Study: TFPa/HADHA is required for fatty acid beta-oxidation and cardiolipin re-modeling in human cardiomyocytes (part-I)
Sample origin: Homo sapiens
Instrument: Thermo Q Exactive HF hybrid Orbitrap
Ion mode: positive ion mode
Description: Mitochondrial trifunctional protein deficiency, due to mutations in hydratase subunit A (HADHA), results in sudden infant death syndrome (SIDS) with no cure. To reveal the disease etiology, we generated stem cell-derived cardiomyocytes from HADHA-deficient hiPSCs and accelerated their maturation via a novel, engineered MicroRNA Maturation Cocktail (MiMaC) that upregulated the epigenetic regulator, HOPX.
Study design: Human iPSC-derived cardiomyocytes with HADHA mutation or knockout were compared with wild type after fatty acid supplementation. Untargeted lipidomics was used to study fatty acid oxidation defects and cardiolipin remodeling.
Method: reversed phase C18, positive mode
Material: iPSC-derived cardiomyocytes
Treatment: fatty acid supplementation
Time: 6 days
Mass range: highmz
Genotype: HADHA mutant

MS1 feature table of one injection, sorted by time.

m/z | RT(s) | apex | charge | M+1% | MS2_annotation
1482.0884 | 338 | 3.8e5 | 1 | 103 |
1917.8613 | 338 | 3.6e5 | 2 | 121 |
1534.0870 | 338 | 3.0e6 | 1 | 94 |
1588.1392 | 338 | 4.2e5 | 1 | 79 |
1335.8514 | 339 | 4.6e5 | 1 | 80 |
1610.1305 | 339 | 4.3e5 | 1 | 100 |
1357.8336 | 340 | 8.4e5 | 1 | 75 |
1511.1146 | 340 | 9.3e5 | - | - |
1506.1858 | 340 | 7.2e5 | 1 | 67 |
1464.1728 | 341 | 3.2e6 | 1 | 92 |
1480.1719 | 341 | 4.5e5 | 1 | 88 |
1440.1742 | 342 | 1.5e6 | 1 | 90 |
1285.8126 | 342 | 1.3e6 | 1 | 72 |
1555.1901 | 342 | 3.6e5 | - | - |
1519.2036 | 342 | 3.6e5 | - | - |
1532.2013 | 342 | 4.3e6 | 1 | 91 |
1263.8307 | 342 | 4.2e6 | 1 | 73 | C65H119N2O21+
1556.1918 | 342 | 4.2e6 | 1 | 94 |
1514.1732 | 342 | 1.7e6 | 1 | 94 |
1259.7969 | 342 | 4.9e5 | 1 | 76 |
1245.8195 | 342 | 3.9e5 | 1 | 78 |
1541.1909 | 343 | 1.1e6 | 1 | 79 |
1488.1111 | 343 | 8.7e5 | 1 | 80 |
1564.1687 | 343 | 5.8e6 | 1 | 101 |
1624.2260 | 343 | 4.1e6 | 1 | 101 |
1496.1111 | 343 | 3.6e6 | 1 | 87 |
1466.1872 | 343 | 2.2e6 | 1 | 84 |
1490.1879 | 343 | 1.9e6 | 1 | 90 |
1606.2158 | 343 | 1.8e6 | 1 | 94 |
1470.0921 | 343 | 1.5e6 | 1 | 105 |
1237.8146 | 343 | 1.4e6 | 1 | 72 | C63H117N2O21+
1546.1550 | 343 | 1.1e6 | 1 | 99 |
1528.1017 | 343 | 9.7e5 | 1 | 84 |
1573.1993 | 343 | 7.2e5 | 1 | 50 |
1446.1276 | 343 | 7.0e5 | 1 | 94 |
1586.2151 | 343 | 6.0e5 | 1 | 93 |
1518.0932 | 343 | 5.7e5 | 1 | 84 |
1526.1480 | 343 | 5.7e5 | 1 | 90 |
1542.1060 | 343 | 5.3e5 | 1 | 100 |
1562.1361 | 343 | 4.9e5 | 1 | 67 |
1494.0988 | 343 | 4.7e5 | 1 | 81 |
1558.2155 | 344 | 7.2e6 | 1 | 99 |
1504.1091 | 344 | 4.5e6 | 1 | 88 |
1498.1589 | 344 | 4.4e6 | 1 | 92 |
1478.0949 | 344 | 3.9e6 | 1 | 97 |
1538.1545 | 344 | 3.4e6 | 1 | 104 |
1472.1451 | 344 | 3.1e6 | 1 | 92 |
1582.2169 | 344 | 2.3e6 | 1 | 97 |
1516.2050 | 344 | 2.1e6 | 1 | 85 |
1522.1492 | 344 | 1.9e6 | 1 | 91 |
1452.0791 | 344 | 1.1e6 | 1 | 85 |
1586.1373 | 344 | 9.8e5 | 1 | 100 |
1502.0801 | 344 | 5.7e5 | 1 | 76 |
1520.2070 | 344 | 4.4e5 | - | - |
1492.2057 | 345 | 4.1e6 | 1 | 97 |
1594.1412 | 345 | 2.1e6 | 1 | 99 |
1568.1219 | 345 | 1.1e6 | 1 | 105 |
1684.1748 | 345 | 6.1e5 | 1 | 108 |
1590.1916 | 347 | 8.5e5 | 1 | 98 |
1585.2340 | 347 | 8.5e5 | - | - |
1530.1202 | 347 | 8.5e5 | 1 | 91 |
1525.1785 | 347 | 7.2e5 | 1 | 37 |
1520.1308 | 347 | 6.3e5 | - | - |
1526.0899 | 347 | 4.1e5 | 1 | 109 |
1616.1116 | 347 | 3.8e5 | 1 | 113 |
1620.1570 | 347 | 3.7e5 | 1 | 105 |
1650.2427 | 347 | 3.6e5 | 1 | 110 |
1612.1614 | 348 | 3.9e5 | 1 | 90 |
1532.1255 | 348 | 3.9e5 | 1 | 36 |
1429.0829 | 349 | 4.7e5 | - | - |
1214.9820 | 350 | 1.3e6 | 1 | 86 |
1236.9639 | 350 | 1.1e6 | 1 | 88 |
1342.9276 | 350 | 1.1e6 | 1 | 96 |
1378.0639 | 351 | 3.6e5 | 1 | 84 |
1426.0607 | 352 | 1.2e6 | 1 | 91 |
1494.0915 | 352 | 6.3e5 | 1 | 88 |
1404.0791 | 353 | 5.3e6 | 1 | 86 |
1472.1053 | 353 | 2.3e6 | 1 | 91 |
1544.1139 | 353 | 7.3e5 | 1 | 99 |
1537.1294 | 353 | 3.7e5 | - | - |
1476.0739 | 353 | 1.5e6 | 1 | 98 |
1454.0944 | 354 | 1.5e7 | 1 | 93 |
1461.1735 | 354 | 1.2e6 | 1 | 87 |
1582.1788 | 354 | 7.0e5 | 1 | 89 |
1522.1189 | 354 | 4.1e6 | 1 | 95 |
1377.8579 | 354 | 5.9e5 | 1 | 74 |
1594.1339 | 354 | 5.5e5 | 1 | 109 |
1564.1664 | 355 | 8.4e6 | 1 | 99 |
1430.0938 | 355 | 1.9e6 | 1 | 89 |
1624.2242 | 355 | 1.2e6 | 1 | 108 |
1571.2434 | 355 | 7.9e5 | 1 | 85 |
1650.2384 | 355 | 4.2e5 | 1 | 108 |
1493.1121 | 355 | 3.6e5 | - | - |
1504.1101 | 355 | 2.6e7 | 1 | 95 |
1511.1893 | 355 | 3.4e6 | 1 | 98 |
1590.1829 | 355 | 2.7e6 | 1 | 100 |
1526.0877 | 355 | 2.1e6 | 1 | 91 |
1537.2031 | 355 | 1.0e6 | 1 | 101 |
1498.1234 | 355 | 9.1e5 | 1 | 75 |
1487.1957 | 355 | 8.0e5 | 1 | 88 |
1586.1433 | 355 | 6.8e5 | 1 | 111 |
1355.8761 | 355 | 6.5e5 | 1 | 72 |
1514.1502 | 356 | 1.2e7 | 1 | 91 |
1480.1097 | 356 | 1.2e7 | 1 | 98 |
1530.1233 | 356 | 7.8e6 | 1 | 103 |
1574.2087 | 356 | 2.7e6 | 1 | 94 |
1464.1340 | 356 | 1.4e6 | 1 | 99 |
1548.1387 | 356 | 1.3e6 | 1 | 106 |
1458.1116 | 356 | 1.1e6 | 1 | 30 |
1502.0878 | 356 | 9.1e5 | 1 | 120 |
1556.1368 | 356 | 7.8e5 | 1 | 103 |
1552.1016 | 356 | 5.9e5 | 1 | 112 |
1518.1504 | 356 | 5.6e5 | - | - |
1521.2274 | 357 | 8.8e5 | 1 | 91 |
1540.1662 | 357 | 5.4e6 | 1 | 100 |
1524.1988 | 357 | 4.2e6 | 1 | 94 |
1490.1525 | 357 | 3.4e6 | 1 | 91 |
1536.1309 | 357 | 1.6e6 | 1 | 82 |
1547.2446 | 357 | 3.7e5 | 1 | 78 |
1562.1448 | 357 | 1.3e6 | 1 | 83 |
1570.1234 | 357 | 3.9e5 | 1 | 83 |
1512.1305 | 358 | 8.0e5 | 1 | 108 |
1580.1503 | 358 | 4.2e5 | - | - |
1588.1596 | 359 | 4.4e5 | 1 | 90 |
1550.2121 | 359 | 7.3e6 | 1 | 96 |
1538.1460 | 359 | 1.3e6 | 1 | 92 |
1572.1953 | 359 | 1.3e6 | - | - |
1573.1761 | 359 | 9.8e5 | 1 | 49 |
1601.2875 | 360 | 5.5e5 | - | - |
1621.2611 | 360 | 3.7e5 | 1 | 107 |
1577.4162 | 361 | 6.3e5 | - | - |
1576.2265 | 362 | 6.8e7 | 1 | 98 |
1598.2065 | 362 | 9.2e6 | 1 | 99 |
1517.1694 | 362 | 3.4e6 | 1 | 51 |
1598.7093 | 362 | 1.7e6 | 1 | 74 |
1204.4031 | 362 | 1.7e6 | 2 | 169 |
1543.1868 | 362 | 1.5e6 | 1 | 47 |
1568.1952 | 362 | 1.1e6 | 1 | 85 |
1587.2220 | 362 | 1.0e6 | 2 | 110 |
1573.2735 | 362 | 7.3e5 | 1 | 96 |
1629.1690 | 362 | 6.4e5 | 1 | 77 |
1628.6911 | 362 | 5.0e5 | 1 | 56 |
1581.6760 | 362 | 4.5e5 | 1 | 55 |
1548.1898 | 362 | 4.4e5 | 1 | 102 |
1627.6872 | 362 | 4.4e5 | 2 | 177 |
1992.0135 | 362 | 4.1e5 | 2 | 158 |
1611.7200 | 362 | 3.8e5 | 1 | 62 |
1568.6811 | 362 | 3.8e5 | 2 | 235 |
1982.0180 | 362 | 3.8e5 | - | - |
1973.4838 | 362 | 3.5e5 | 1 | 115 |
1602.2398 | 362 | 8.3e6 | 1 | 99 |
1607.1818 | 362 | 1.4e6 | 1 | 52 |
1624.2235 | 362 | 8.9e5 | 1 | 90 |
1610.2451 | 362 | 8.8e5 | 1 | 117 |
1589.6892 | 362 | 6.4e5 | 2 | 149 |
1602.6970 | 362 | 4.8e5 | 1 | 120 |
1592.1901 | 362 | 4.8e5 | - | - |
1632.2109 | 362 | 4.7e5 | 1 | 83 |
1217.9142 | 362 | 4.1e5 | 2 | 99 |
1575.9821 | 362 | 3.7e5 | 2 | 107 |
1594.6703 | 363 | 4.0e5 | 1 | 59 |
1558.1796 | 364 | 1.5e7 | 1 | 99 |
1580.1558 | 364 | 4.3e6 | 1 | 101 |
1584.1941 | 364 | 4.1e6 | 1 | 101 |
1606.1762 | 364 | 1.3e6 | - | - |
1498.1212 | 364 | 9.8e5 | 1 | 96 |
1593.1873 | 364 | 5.5e5 | 1 | 91 |
1614.1584 | 364 | 4.3e5 | 1 | 93 |
1540.1327 | 364 | 1.1e7 | 1 | 96 |
1566.1480 | 364 | 2.7e6 | 1 | 103 |
1588.1316 | 364 | 1.1e6 | 1 | 107 |
1524.1348 | 364 | 7.3e5 | - | - |
1628.2572 | 364 | 5.8e5 | 1 | 91 |
1580.6706 | 364 | 5.0e5 | - | - |
1522.1160 | 364 | 4.9e5 | 1 | 84 |
1957.9278 | 364 | 4.3e5 | - | - |
1967.9319 | 364 | 3.5e5 | 1 | 63 |
1562.1102 | 365 | 3.7e6 | 1 | 101 |
1544.1419 | 365 | 4.7e5 | 1 | 25 |
1584.0927 | 366 | 8.6e5 | 1 | 85 |
1525.1404 | 366 | 6.6e5 | 1 | 52 |
1490.1170 | 367 | 1.9e6 | 1 | 91 |
1512.0986 | 367 | 1.1e6 | 1 | 87 |
1534.0783 | 367 | 4.1e5 | 1 | 99 |
1462.0832 | 369 | 4.6e5 | 1 | 90 |
1440.1014 | 369 | 6.7e5 | 1 | 81 |
1362.8576 | 370 | 2.4e6 | - | - |
1231.0556 | 370 | 7.5e5 | 1 | 94 |
1376.1411 | 370 | 3.5e5 | 1 | 82 |
1488.0979 | 370 | 5.2e5 | 1 | 87 |
1359.8494 | 371 | 2.2e7 | 1 | 77 |
1337.8671 | 371 | 4.9e6 | 1 | 77 |
1466.1166 | 371 | 7.7e5 | 1 | 92 |
1363.8602 | 371 | 6.5e5 | 1 | 23 |
1474.1217 | 371 | 5.1e5 | 1 | 95 |
1568.2009 | 372 | 4.1e5 | 1 | 94 |
1560.1939 | 372 | 3.8e5 | 1 | 92 |
1333.8334 | 372 | 6.7e6 | 1 | 76 |
1536.0921 | 372 | 5.9e5 | 1 | 108 |
1542.1880 | 372 | 5.6e5 | 1 | 99 |
1500.1368 | 373 | 1.5e7 | 1 | 93 |
1492.1322 | 373 | 1.2e7 | 1 | 90 |
1508.1414 | 373 | 4.7e6 | 1 | 98 |
1514.1128 | 373 | 3.8e6 | 1 | 97 |
1522.1178 | 373 | 3.4e6 | 1 | 100 |
1311.8513 | 373 | 2.4e6 | 1 | 74 |
1526.1516 | 373 | 2.1e6 | 1 | 90 |
1518.1437 | 373 | 2.0e6 | 1 | 90 |
1530.1242 | 373 | 1.1e6 | 1 | 96 |
1545.1012 | 373 | 5.7e5 | 1 | 60 |
1522.6192 | 373 | 5.2e5 | 1 | 52 |
1518.6166 | 373 | 5.0e5 | 1 | 75 |
1594.2175 | 373 | 3.6e5 | 1 | 94 |
1540.1278 | 374 | 6.8e5 | 1 | 88 |
1534.1694 | 375 | 9.3e5 | 1 | 93 |
1548.1341 | 375 | 7.7e5 | 1 | 85 |
1544.0959 | 375 | 5.4e5 | - | - |
1265.8497 | 379 | 7.2e5 | 1 | 72 |
1287.8314 | 379 | 7.0e5 | 1 | 77 |
1578.1184 | 383 | 3.5e5 | 1 | 104 |
1534.1598 | 383 | 9.2e5 | 1 | 96 |
1556.1405 | 383 | 5.6e5 | 1 | 105 |
1508.1444 | 383 | 7.0e5 | 1 | 98 |
1530.1247 | 383 | 4.3e5 | 1 | 97 |
1587.2197 | 391 | 8.2e5 | 1 | 115 |
1460.1430 | 391 | 7.5e5 | 1 | 95 |
1482.1255 | 391 | 4.3e5 | 1 | 88 |
1565.7383 | 391 | 3.6e5 | 1 | 62 |
1543.2525 | 392 | 3.3e6 | 1 | 101 |
1565.2347 | 392 | 2.6e6 | 1 | 101 |
1528.1708 | 392 | 6.7e5 | 1 | 117 |
1607.2943 | 392 | 6.4e5 | 2 | 101 |
1618.2858 | 392 | 4.7e5 | 2 | 97 |
1608.2777 | 392 | 4.5e5 | - | - |
1550.1480 | 392 | 3.5e5 | 1 | 103 |
1626.3625 | 394 | 8.0e6 | 1 | 106 |
1600.3481 | 394 | 6.0e6 | 1 | 100 |
1648.3449 | 394 | 2.8e6 | 1 | 113 |
1611.2775 | 394 | 1.7e6 | 1 | 101 |
1633.2587 | 394 | 1.2e6 | 1 | 111 |
1242.0047 | 394 | 7.4e5 | 2 | 163 |
1517.2366 | 394 | 6.9e5 | 1 | 91 |
1585.2647 | 394 | 6.0e5 | 1 | 114 |
1635.8444 | 394 | 4.8e5 | 1 | 67 |
1539.2196 | 394 | 4.8e5 | 1 | 98 |
1570.2757 | 394 | 3.8e5 | 1 | 51 |
1636.3351 | 394 | 3.7e5 | 1 | 89 |
1622.3315 | 394 | 2.2e6 | 1 | 113 |
1574.3347 | 394 | 1.1e6 | 1 | 104 |
1228.9974 | 394 | 7.8e5 | 2 | 161 |
1597.3154 | 395 | 5.4e5 | 1 | 53 |
1212.0387 | 407 | 7.5e5 | 1 | 84 |
1262.0535 | 408 | 4.1e5 | 1 | 87 |
1339.8866 | 410 | 7.9e5 | - | - |
1361.8679 | 411 | 2.1e6 | 1 | 77 |
1340.8896 | 411 | 5.9e5 | - | - |
1264.0621 | 411 | 4.5e5 | 1 | 91 |
1237.1029 | 411 | 6.7e5 | 1 | 82 |
1564.2085 | 411 | 4.5e5 | 1 | 103 |
1586.1905 | 411 | 3.7e5 | 1 | 105 |
1208.1759 | 425 | 1.8e6 | 1 | 88 |
1318.2379 | 449 | 1.4e6 | 1 | 93 |
1292.2226 | 451 | 7.7e5 | 1 | 88 |
1414.9775 | 527 | 5.8e5 | 1 | 87 |
1419.9324 | 527 | 5.6e5 | 1 | 85 |
1397.9504 | 527 | 5.6e5 | - | - |
1398.9534 | 528 | 5.1e5 | - | - |
1468.4287 | 528 | 4.2e5 | - | - |
1479.9233 | 528 | 4.1e5 | - | - |
1467.9260 | 529 | 2.0e6 | 1 | 94 |
1489.9102 | 529 | 1.3e6 | 1 | 93 |
1547.8681 | 529 | 4.5e5 | 1 | 103 |
1490.4120 | 529 | 4.2e5 | 2 | 284 |
1492.0086 | 530 | 8.2e5 | 1 | 44 |
1491.9133 | 530 | 5.9e5 | 1 | 87 |
1426.9736 | 531 | 9.6e5 | 1 | 24 |
1448.9566 | 531 | 7.2e5 | - | - |
1492.4289 | 531 | 4.5e5 | 2 | 115 |
1503.4186 | 531 | 4.0e5 | 2 | 111 |
1496.9604 | 532 | 9.7e5 | - | - |
1491.0057 | 532 | 8.8e5 | - | - |
1440.9915 | 532 | 7.1e6 | 1 | 87 |
1423.9646 | 532 | 6.9e6 | 1 | 90 |
1445.9459 | 532 | 5.4e6 | 1 | 90 |
1468.1733 | 532 | 4.8e5 | - | - |
1451.1439 | 532 | 4.7e5 | - | - |
1450.1867 | 532 | 4.2e5 | 1 | 84 |
1472.1246 | 532 | 3.6e5 | - | - |
1467.2170 | 533 | 4.0e5 | 1 | 83 |
1467.0065 | 535 | 4.5e7 | 1 | 90 |
1449.9806 | 535 | 4.5e7 | 1 | 89 |
1471.9598 | 535 | 3.3e7 | 1 | 91 |
1494.4434 | 535 | 1.3e6 | 1 | 62 |
1487.9316 | 535 | 7.4e5 | 1 | 99 |
1537.0829 | 535 | 5.3e5 | 1 | 103 |
1493.9395 | 535 | 3.8e6 | 1 | 104 |
1515.9250 | 535 | 1.7e6 | - | - |
1504.9318 | 535 | 6.4e5 | 2 | 156 |
1509.9096 | 535 | 4.1e5 | 1 | 74 |
1506.4375 | 535 | 6.8e5 | - | - |
1516.4270 | 536 | 7.2e5 | 1 | 63 |
1505.9363 | 537 | 9.6e5 | - | - |
1516.9276 | 537 | 1.9e6 | - | - |
1573.8835 | 537 | 4.8e5 | 1 | 117 |
1493.0221 | 539 | 4.4e6 | 1 | 84 |
1475.9939 | 539 | 4.3e6 | 1 | 87 |
1497.9758 | 539 | 3.4e6 | 1 | 93 |
1519.9573 | 539 | 1.3e6 | - | - |
1517.9317 | 539 | 9.3e5 | 1 | 76 |
1521.9680 | 539 | 5.7e5 | - | - |
1518.4423 | 539 | 5.2e5 | 2 | 134 |
1506.9436 | 539 | 4.1e5 | 2 | 130 |
1520.9627 | 540 | 1.1e6 | - | - |
1541.9422 | 540 | 6.9e5 | 1 | 97 |
1469.9398 | 550 | 7.0e5 | 1 | 99 |
1491.9285 | 550 | 5.5e5 | 1 | 91 |
1425.9799 | 552 | 4.2e6 | 1 | 89 |
1443.0072 | 552 | 4.1e6 | 1 | 87 |
1447.9619 | 552 | 2.7e6 | 1 | 91 |
1494.4437 | 552 | 3.7e5 | 1 | 87 |
1497.9651 | 553 | 2.0e6 | - | - |
1473.9759 | 553 | 1.8e7 | - | - |
1475.9835 | 553 | 8.2e6 | 1 | 37 |
1451.9964 | 554 | 2.2e7 | 1 | 89 |
1469.0226 | 554 | 2.1e7 | 1 | 90 |
1474.9794 | 554 | 1.5e7 | - | - |
1495.9544 | 554 | 3.4e6 | 1 | 97 |
1496.4601 | 554 | 1.1e6 | 1 | 59 |
1506.9478 | 554 | 6.4e5 | 2 | 166 |
1489.9437 | 554 | 4.0e5 | 1 | 92 |
1518.4418 | 557 | 7.3e5 | 2 | 234 |
1517.9407 | 557 | 1.7e6 | 1 | 98 |
1575.8990 | 557 | 5.1e5 | 1 | 111 |
1508.9599 | 557 | 3.7e5 | - | - |
1495.0381 | 557 | 2.7e6 | - | - |
1478.0086 | 557 | 2.6e6 | - | - |
1480.0171 | 557 | 1.1e6 | 1 | 37 |
1479.0137 | 559 | 2.3e6 | - | - |
1509.4666 | 559 | 3.7e5 | 1 | 56 |
1496.0398 | 560 | 2.0e6 | 1 | 49 |
1499.9915 | 560 | 2.0e6 | 1 | 86 |
1521.9723 | 560 | 9.4e5 | 1 | 82 |
1543.9579 | 560 | 5.5e5 | 1 | 97 |
1520.4577 | 560 | 3.5e5 | 1 | 60 |
1449.9787 | 571 | 7.1e5 | - | - |
1428.9994 | 571 | 6.7e5 | - | - |
1446.0275 | 571 | 6.4e5 | - | - |
1499.9816 | 572 | 9.6e5 | - | - |
1427.9958 | 572 | 7.6e5 | - | - |
1445.0229 | 572 | 7.3e5 | - | - |
1450.9823 | 572 | 6.1e5 | - | - |
1475.9923 | 573 | 4.1e6 | 1 | 87 |
1521.9640 | 573 | 6.5e5 | - | - |
1498.4763 | 573 | 4.6e5 | 1 | 61 |
1497.9715 | 574 | 1.8e6 | 1 | 97 |
1577.9154 | 574 | 4.6e5 | - | - |
1471.0385 | 574 | 5.6e6 | 1 | 88 |
1454.0120 | 574 | 5.5e6 | 1 | 86 |
1519.9566 | 574 | 1.3e6 | 1 | 94 |
1520.4584 | 574 | 4.3e5 | 2 | 294 |
1578.9183 | 574 | 5.0e5 | - | - |
1480.0244 | 577 | 9.1e5 | 1 | 82 |
1497.0535 | 577 | 8.8e5 | 1 | 66 |
1502.0081 | 577 | 7.6e5 | 1 | 85 |
1523.9885 | 577 | 4.0e5 | 1 | 77 |
1478.0112 | 593 | 4.8e5 | 1 | 88 |
1456.0300 | 593 | 4.6e5 | 1 | 87 |
1473.0570 | 593 | 4.3e5 | 1 | 81 |
1837.5318 | 615 | 4.1e5 | 1 | 67 |
1810.5133 | 615 | 3.7e5 | 1 | 128 |
1735.4842 | 618 | 4.2e5 | - | - |
1633.4370 | 618 | 4.9e5 | - | - |
1632.4336 | 619 | 4.3e5 | - | - |
1658.4487 | 620 | 1.1e6 | 1 | 118 |
1684.4634 | 620 | 1.8e6 | 1 | 118 |
1705.5239 | 621 | 3.6e5 | 1 | 119 |
1710.4787 | 621 | 2.6e6 | 1 | 119 |
1736.4940 | 622 | 2.6e6 | 1 | 118 |
1731.5394 | 622 | 3.6e5 | 1 | 126 |
1762.5093 | 624 | 1.9e6 | 1 | 124 |
1788.5245 | 624 | 8.2e5 | 1 | 118 |
1814.5444 | 635 | 5.7e5 | 1 | 128 |
1788.5286 | 635 | 4.8e5 | 1 | 128 |
1840.5595 | 635 | 4.4e5 | 1 | 126 |
1738.5076 | 640 | 4.2e5 | 1 | 124 |
1764.5204 | 641 | 8.1e5 | 1 | 126 |
1790.5367 | 642 | 6.7e5 | 1 | 133 |
1688.4928 | 642 | 6.2e6 | 1 | 117 |
1662.4768 | 642 | 2.1e6 | 1 | 114 |
1657.5217 | 642 | 9.0e5 | 1 | 123 |
1817.5581 | 642 | 3.9e5 | - | - |
1714.5084 | 643 | 8.5e6 | 1 | 123 |
1683.5382 | 643 | 2.6e6 | 1 | 119 |
1709.5540 | 643 | 4.2e6 | 1 | 121 |
1740.5237 | 644 | 9.4e6 | 1 | 126 |
1735.5692 | 644 | 4.4e6 | 1 | 122 |
1799.4840 | 644 | 3.5e5 | 1 | 87 |
1766.5389 | 645 | 5.8e6 | 1 | 125 |
1761.5843 | 645 | 2.5e6 | 1 | 119 |
1787.6000 | 646 | 8.0e5 | - | - |
